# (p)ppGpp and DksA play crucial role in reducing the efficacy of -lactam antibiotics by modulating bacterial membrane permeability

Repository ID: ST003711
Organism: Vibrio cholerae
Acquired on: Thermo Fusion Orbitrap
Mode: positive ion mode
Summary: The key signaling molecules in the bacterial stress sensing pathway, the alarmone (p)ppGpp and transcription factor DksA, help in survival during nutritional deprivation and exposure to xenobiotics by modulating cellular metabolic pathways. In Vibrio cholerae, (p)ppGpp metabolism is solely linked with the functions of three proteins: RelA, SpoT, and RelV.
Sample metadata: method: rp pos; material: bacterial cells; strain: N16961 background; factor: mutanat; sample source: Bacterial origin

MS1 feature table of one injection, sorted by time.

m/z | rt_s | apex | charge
146.045 | 144 | 4.1e3 | -
607.055 | 144 | 3.9e3 | -
283.033 | 146 | 2.1e4 | -
573.099 | 146 | 1.4e4 | -
181.159 | 146 | 1.2e4 | -
189.123 | 146 | 9.1e3 | -
183.102 | 146 | 8.8e3 | -
110.105 | 146 | 7.8e3 | -
264.050 | 146 | 6.7e3 | -
155.070 | 146 | 5.9e3 | -
112.084 | 146 | 4.6e3 | -
483.268 | 146 | 4.5e3 | -
174.076 | 146 | 4.3e3 | -
345.002 | 148 | 2.8e4 | -
313.052 | 148 | 2.4e4 | -
513.105 | 148 | 2.1e4 | -
542.058 | 148 | 1.6e4 | 1
134.987 | 148 | 1.6e4 | -
579.043 | 148 | 1.4e4 | -
334.973 | 148 | 1.3e4 | -
533.110 | 148 | 1.1e4 | -
569.087 | 148 | 1.0e4 | -
383.034 | 148 | 9.0e3 | -
352.036 | 148 | 8.9e3 | -
578.035 | 148 | 8.8e3 | -
631.076 | 148 | 8.8e3 | -
131.107 | 148 | 6.1e3 | -
596.106 | 148 | 5.5e3 | -
600.017 | 148 | 4.3e3 | -
315.049 | 148 | 4.0e3 | -
72.089 | 148 | 3.9e3 | -
301.059 | 148 | 3.8e3 | -
194.147 | 148 | 3.7e3 | -
228.204 | 148 | 3.4e3 | -
343.994 | 150 | 3.0e4 | -
315.040 | 150 | 1.9e4 | -
325.017 | 150 | 1.3e4 | -
256.235 | 150 | 1.1e4 | -
557.122 | 150 | 7.4e3 | -
146.938 | 150 | 7.4e3 | -
211.206 | 150 | 7.0e3 | -
133.050 | 150 | 6.5e3 | -
113.023 | 150 | 6.3e3 | -
223.160 | 150 | 5.7e3 | -
344.111 | 150 | 5.5e3 | -
361.046 | 150 | 5.2e3 | -
207.211 | 150 | 4.0e3 | -
158.003 | 150 | 3.7e3 | -
136.953 | 151 | 1.4e4 | -
152.997 | 151 | 1.4e4 | -
179.179 | 151 | 4.9e3 | -
251.201 | 153 | 4.3e3 | -
252.189 | 153 | 3.8e3 | -
227.237 | 155 | 1.2e4 | -
187.097 | 155 | 6.8e3 | -
107.951 | 155 | 3.9e3 | -
70.065 | 155 | 3.7e3 | -
141.164 | 157 | 3.1e4 | -
237.185 | 157 | 6.8e3 | -
363.155 | 157 | 6.0e3 | -
139.139 | 157 | 5.0e3 | -
266.034 | 157 | 4.7e3 | -
681.114 | 157 | 4.1e3 | -
208.178 | 157 | 3.9e3 | -
183.078 | 157 | 3.7e3 | -
204.063 | 158 | 4.1e4 | -
285.279 | 158 | 1.9e4 | -
119.086 | 158 | 1.4e4 | -
135.945 | 158 | 9.4e3 | -
147.044 | 158 | 6.8e3 | -
115.038 | 158 | 6.5e3 | -
81.045 | 158 | 5.1e3 | -
143.118 | 158 | 5.1e3 | -
91.054 | 158 | 3.8e3 | -
243.196 | 158 | 3.5e3 | -
118.943 | 160 | 2.9e4 | -
130.965 | 160 | 2.2e4 | -
246.145 | 160 | 1.5e4 | -
123.044 | 160 | 1.4e4 | -
125.133 | 160 | 8.6e3 | -
137.060 | 160 | 7.8e3 | -
119.049 | 160 | 4.8e3 | -
175.111 | 160 | 3.8e3 | -
272.267 | 160 | 3.7e3 | -
143.143 | 162 | 2.2e4 | -
235.119 | 162 | 7.0e3 | -
225.183 | 162 | 5.9e3 | -
617.199 | 162 | 3.2e3 | -
392.337 | 164 | 8.2e3 | -
154.084 | 164 | 7.5e3 | -
265.085 | 164 | 5.9e3 | -
136.105 | 164 | 5.5e3 | -
139.039 | 164 | 4.3e3 | -
392.288 | 164 | 4.2e3 | -
175.097 | 164 | 3.4e3 | -
133.101 | 166 | 1.3e4 | -
163.018 | 166 | 1.0e4 | -
163.940 | 166 | 8.6e3 | -
174.128 | 166 | 4.5e3 | -
107.001 | 166 | 4.4e3 | -
152.017 | 166 | 4.1e3 | -
100.039 | 166 | 4.1e3 | -
153.055 | 166 | 4.1e3 | -
234.952 | 166 | 4.0e3 | -
85.065 | 167 | 1.7e4 | -
229.216 | 167 | 1.0e4 | -
149.045 | 167 | 9.0e3 | -
183.101 | 167 | 8.8e3 | -
431.068 | 167 | 6.6e3 | -
242.220 | 167 | 5.1e3 | -
383.168 | 167 | 5.1e3 | -
151.009 | 167 | 4.4e3 | -
199.021 | 167 | 4.2e3 | -
265.216 | 167 | 3.3e3 | -
149.961 | 169 | 3.2e4 | -
130.965 | 169 | 1.8e4 | -
86.993 | 169 | 1.5e4 | -
163.112 | 169 | 1.1e4 | -
164.948 | 169 | 9.7e3 | -
310.207 | 169 | 7.0e3 | -
300.061 | 169 | 6.8e3 | -
223.160 | 169 | 6.0e3 | -
176.092 | 169 | 4.2e3 | -
219.134 | 171 | 2.7e4 | -
390.111 | 171 | 1.9e4 | -
209.190 | 171 | 9.4e3 | -
260.197 | 171 | 8.8e3 | -
115.039 | 171 | 6.5e3 | -
126.055 | 171 | 6.3e3 | -
237.184 | 171 | 6.1e3 | -
203.143 | 171 | 4.8e3 | -
321.319 | 171 | 4.6e3 | -
143.997 | 171 | 4.3e3 | -
142.167 | 171 | 4.3e3 | -
137.046 | 171 | 4.3e3 | -
236.209 | 171 | 4.2e3 | -
143.959 | 171 | 3.9e3 | -
299.079 | 173 | 2.0e4 | -
391.109 | 173 | 1.5e4 | -
281.051 | 173 | 1.3e4 | -
99.044 | 173 | 1.3e4 | -
108.081 | 173 | 1.1e4 | -
406.146 | 173 | 8.1e3 | -
167.972 | 173 | 7.5e3 | -
193.121 | 173 | 6.4e3 | -
165.127 | 173 | 5.6e3 | -
161.970 | 173 | 5.1e3 | -
375.102 | 173 | 5.1e3 | -
189.112 | 173 | 3.7e3 | -
247.129 | 174 | 6.2e3 | -
315.050 | 174 | 6.0e3 | -
158.126 | 174 | 5.2e3 | -
255.195 | 174 | 5.0e3 | -
449.122 | 174 | 4.9e3 | -
118.094 | 174 | 4.0e3 | -
450.114 | 174 | 3.1e3 | -
257.248 | 176 | 2.7e4 | -
184.969 | 176 | 9.1e3 | -
79.054 | 176 | 8.2e3 | -
128.115 | 176 | 6.5e3 | -
177.007 | 176 | 4.3e3 | -
241.180 | 176 | 4.2e3 | -
143.082 | 176 | 3.7e3 | -
272.267 | 176 | 3.2e3 | -
157.159 | 178 | 1.8e4 | -
233.150 | 178 | 1.6e4 | -
392.337 | 178 | 1.6e4 | -
390.187 | 178 | 1.5e4 | -
260.161 | 178 | 1.0e4 | -
418.316 | 178 | 1.0e4 | -
364.269 | 178 | 8.1e3 | -
157.047 | 178 | 7.2e3 | -
348.311 | 178 | 6.3e3 | -
466.113 | 178 | 5.7e3 | -
223.160 | 178 | 5.2e3 | -
464.131 | 178 | 4.4e3 | -
241.082 | 178 | 4.4e3 | -
179.179 | 178 | 4.0e3 | -
177.127 | 178 | 3.6e3 | -
163.039 | 178 | 3.4e3 | -
281.074 | 180 | 3.7e4 | 1
406.353 | 180 | 2.1e4 | -
154.084 | 180 | 1.9e4 | -
166.072 | 180 | 8.8e3 | -
239.237 | 180 | 8.7e3 | -
352.091 | 180 | 8.4e3 | -
520.139 | 180 | 4.6e3 | -
112.084 | 180 | 4.1e3 | -
136.120 | 180 | 3.9e3 | -
615.155 | 180 | 3.5e3 | -
356.069 | 181 | 9.8e3 | -
177.992 | 181 | 8.7e3 | -
151.097 | 181 | 8.1e3 | -
303.056 | 181 | 3.9e3 | -
299.295 | 183 | 1.1e4 | -
277.249 | 183 | 8.1e3 | -
112.076 | 183 | 4.8e3 | -
105.935 | 183 | 4.4e3 | -
141.091 | 185 | 1.3e4 | -
169.159 | 185 | 1.2e4 | -
